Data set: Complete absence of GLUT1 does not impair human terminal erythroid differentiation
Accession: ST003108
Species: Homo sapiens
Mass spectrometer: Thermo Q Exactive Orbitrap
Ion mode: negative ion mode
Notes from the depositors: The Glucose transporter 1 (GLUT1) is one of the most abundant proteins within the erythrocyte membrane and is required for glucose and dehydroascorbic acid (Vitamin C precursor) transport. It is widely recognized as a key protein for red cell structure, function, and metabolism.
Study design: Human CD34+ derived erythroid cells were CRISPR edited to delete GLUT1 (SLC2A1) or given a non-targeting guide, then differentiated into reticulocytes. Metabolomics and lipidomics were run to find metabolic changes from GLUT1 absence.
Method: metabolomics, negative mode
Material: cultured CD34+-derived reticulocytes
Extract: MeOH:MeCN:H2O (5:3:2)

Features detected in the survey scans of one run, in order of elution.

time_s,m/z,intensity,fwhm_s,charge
253,136.8975,2.0e3,4,-
253,197.9015,1.8e3,8,-
253,103.0021,1.8e3,12,-
253,156.9238,1.6e3,26,-
254,317.8897,1.8e3,8,-
254,196.9280,1.6e3,7,-
254,122.0345,1.7e3,4,-
254,134.0346,1.5e3,7,-
255,144.0735,1.6e3,17,-
255,125.0594,1.5e3,7,-
256,817.1567,2.2e3,11,-
256,112.0025,1.8e3,7,-
256,641.1261,1.8e3,9,-
256,153.0909,1.6e3,6,-
256,304.9641,1.6e3,4,-
256,201.0247,1.5e3,6,-
256,158.8919,1.1e4,10,-
256,330.9167,2.2e3,6,-
256,99.0436,1.8e3,11,-
256,111.0437,1.6e3,3,-
256,200.9494,1.4e3,6,-
256,238.8843,1.3e3,5,-
257,893.1560,1.6e3,10,-
257,340.9455,1.4e3,4,-
257,176.9482,1.4e3,8,-
257,241.1805,1.4e3,3,-
257,118.9254,1.1e4,21,-
257,82.0282,3.1e3,17,-
257,202.9518,2.0e3,4,-
257,116.9581,1.6e3,8,-
257,170.0448,1.4e3,10,-
257,180.9510,1.3e3,4,-
258,122.0233,6.4e3,6,-
258,139.9093,2.5e3,13,-
258,180.8893,2.2e3,4,-
258,221.1209,1.3e3,11,-
258,97.0279,1.3e3,6,-
258,342.8543,1.3e3,3,-
259,191.1068,1.8e3,15,-
259,200.8885,1.8e3,18,-
259,91.0286,2.9e3,11,-
259,256.8654,2.5e3,30,-
259,201.1124,2.0e3,11,-
259,656.1595,1.8e3,12,-
259,214.9389,1.6e3,14,-
259,297.2431,1.6e3,10,-
259,155.9458,1.5e3,4,-
259,262.8718,1.5e3,4,-
259,234.9230,1.3e3,4,-
259,125.0594,1.2e3,4,-
260,176.8579,1.8e3,5,-
260,818.1591,1.7e3,7,-
260,270.8598,5.8e3,20,-
260,254.8647,2.5e3,20,-
260,141.0180,2.2e3,8,-
260,108.0440,2.0e3,3,-
260,804.1066,1.8e3,7,-
260,230.0453,1.5e3,7,-
260,164.0342,1.3e3,14,-
261,140.9847,3.3e3,7,-
261,463.1134,1.9e3,15,-
261,134.0233,1.8e3,4,-
261,276.9427,1.8e3,7,-
261,177.9850,2.4e3,8,-
261,108.0200,1.6e3,2,-
261,206.9492,1.3e3,3,-
262,80.9152,5.8e3,8,-
262,240.0636,2.7e3,8,-
262,216.0171,2.4e3,17,-
262,83.0486,2.1e3,15,-
262,163.0389,2.0e3,19,-
262,805.1046,2.0e3,21,-
262,213.0551,1.9e3,38,-
262,144.9221,1.7e3,10,-
262,315.8936,1.7e3,9,-
262,186.0632,1.6e3,9,-
262,150.0079,1.6e3,18,-
262,168.9719,2.2e3,8,-
262,241.8698,2.1e3,16,-
262,87.0435,2.0e3,15,-
262,112.0025,1.9e3,13,-
262,158.0811,1.8e3,12,-
262,238.8845,1.5e3,8,-
262,241.0623,1.4e3,40,-
263,231.0214,2.1e3,33,-
263,181.0707,1.6e3,18,-
263,80.0102,1.3e3,5,-
263,147.0268,2.0e3,14,-
263,108.0201,1.3e3,4,-
264,99.0072,2.4e3,11,-
264,298.0468,1.8e3,12,-
264,107.0236,1.7e3,12,-
264,197.9571,1.6e3,12,-
264,88.0024,1.5e3,16,-
264,100.9639,1.5e3,21,-
264,192.9256,1.4e3,4,-
264,222.8713,1.4e3,16,-
264,895.1548,1.4e3,10,-
264,84.9891,2.8e4,7,-
264,116.9710,1.4e4,27,-
264,445.0845,1.9e3,6,-
264,141.0697,1.8e3,14,-
264,672.0999,1.7e3,18,-
264,159.9380,1.5e3,14,-
264,152.0341,1.5e3,3,-
264,210.8480,1.5e3,7,-
264,508.1216,1.3e3,7,-
265,293.1758,1.7e3,9,-
265,182.8607,1.4e3,3,-
265,182.8557,1.3e3,8,-
265,187.1329,2.2e3,6,-
265,346.0557,2.1e3,24,-
265,893.1558,1.7e3,5,-
265,174.9911,1.6e3,5,-
265,207.8973,1.4e3,5,-
266,378.9223,1.7e3,12,-
266,206.9492,1.6e3,11,-
266,317.8897,1.6e3,6,-
266,228.0298,1.4e3,15,-
266,144.0653,1.9e3,8,-
266,190.8875,1.8e3,13,-
267,206.8501,2.3e3,24,-
267,186.9380,1.8e3,16,-
267,135.0492,1.4e3,11,-
267,208.0971,1.3e3,5,-
267,156.8936,2.0e4,14,-
267,507.1211,4.7e3,5,-
267,281.2485,3.2e3,6,-
267,224.0317,2.6e3,16,-
267,155.0450,2.5e3,5,-
267,216.0542,2.2e3,16,-
267,91.0283,2.0e3,10,-
267,247.1701,2.0e3,11,-
267,150.0548,1.8e3,9,-
267,189.0297,1.6e3,10,-
267,168.9720,1.5e3,18,-
267,278.8279,1.5e3,7,-
267,179.8593,1.4e3,16,-
267,211.1334,1.4e3,4,-
267,127.0499,1.3e3,8,-
267,200.9441,1.3e3,16,-
268,122.0233,6.4e3,22,-
268,803.1970,1.8e3,5,-
268,208.9603,1.4e3,4,-
268,116.0784,1.4e3,2,-
268,130.9823,1.3e3,5,-
268,271.8610,3.0e3,7,-
269,212.8488,2.5e3,30,-
269,131.0156,1.8e3,8,-
269,350.8382,1.7e3,13,-
269,259.8529,1.4e3,10,-
269,200.9493,1.4e3,4,-
270,140.9846,2.9e3,6,-
270,804.1066,1.9e3,14,-
270,125.0957,1.5e3,4,-
270,176.8579,1.5e3,6,-
270,445.0846,1.4e3,3,-
270,894.1577,1.3e3,4,-
270,196.9281,1.3e3,5,-
271,132.9221,4.4e3,20,-
271,108.0440,1.8e3,10,-
271,114.0546,1.7e3,10,-
271,192.9257,1.4e3,6,-
271,152.8854,3.3e3,23,-
272,158.8919,1.0e4,2,-
272,266.8618,3.6e3,43,-
272,522.0828,2.2e3,24,-
272,199.0968,1.9e3,6,-
272,227.1647,1.8e3,17,-
272,187.1330,1.7e3,11,-
272,328.9842,1.5e3,17,-
272,167.0702,1.4e3,7,-
273,326.8776,1.7e3,8,-
273,125.0594,1.6e3,20,-
273,180.8894,1.4e3,9,-
273,99.0072,2.5e3,10,-
273,656.1598,2.0e3,24,-
273,140.9769,1.7e3,15,-
273,258.9209,1.6e3,24,-
273,108.0199,1.4e3,6,-
273,176.9482,1.3e3,11,-
274,115.0498,2.6e3,7,-
274,87.0436,2.3e3,10,-
274,241.1805,2.1e3,13,-
274,155.9457,1.5e3,7,-
274,108.0201,1.4e3,5,-
274,138.0183,1.2e4,34,-
274,162.9668,1.1e4,10,-
274,747.1372,2.1e3,32,-
274,149.0596,2.1e3,17,-
274,198.9308,2.1e3,10,-
274,168.9983,1.9e3,38,-
274,350.8701,1.9e3,4,-
274,150.0079,1.8e3,4,-
274,463.1130,1.7e3,8,-
274,197.9571,1.6e3,15,-
274,238.8846,1.4e3,7,-
274,88.0024,1.4e3,6,-
274,582.1407,1.4e3,7,-
274,218.8949,1.3e3,5,-
